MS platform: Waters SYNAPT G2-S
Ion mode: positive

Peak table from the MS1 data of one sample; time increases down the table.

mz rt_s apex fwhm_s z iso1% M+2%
218.122 790 6.2e2 17 - - -
399.249 790 6.2e2 7 - - -
118.087 790 6.0e2 21 - - -
235.130 790 5.9e2 10 - - -
146.071 791 1.3e3 212 - - -
678.445 791 7.9e2 36 - - -
207.125 791 7.6e2 91 - - -
475.325 791 6.7e2 30 - - -
920.714 791 5.8e2 11 - - -
389.094 792 2.7e3 132 - - -
187.097 792 1.8e3 210 - - -
179.064 792 9.1e2 95 - - -
820.675 792 7.4e2 18 - - -
799.677 792 7.0e2 37 - - -
108.068 792 6.8e2 7 - - -
181.108 793 2.0e3 213 - - -
901.759 793 8.6e2 28 - - -
246.145 793 8.6e2 25 - - -
226.107 793 7.6e2 88 - - -
614.877 793 7.2e2 22 - - -
262.177 793 6.4e2 50 - - -
254.115 795 9.4e2 105 - - -
299.172 795 6.3e2 9 - - -
166.993 795 6.3e2 7 - - -
230.104 795 5.6e2 9 - - -
233.151 796 2.7e3 205 - - -
595.918 796 8.4e2 50 - - -
281.051 796 7.1e2 21 - - -
231.099 796 6.7e2 44 - - -
223.166 796 6.2e2 12 - - -
311.256 796 5.7e2 11 - - -
258.146 797 1.5e3 197 - - -
107.060 797 1.2e3 210 - - -
176.105 797 8.2e2 16 - - -
199.180 797 7.8e2 91 - - -
194.093 797 6.0e2 18 - - -
195.142 797 5.7e2 6 - - -
677.943 798 9.2e2 56 - - -
153.077 798 8.6e2 27 - - -
885.779 798 5.5e2 14 - - -
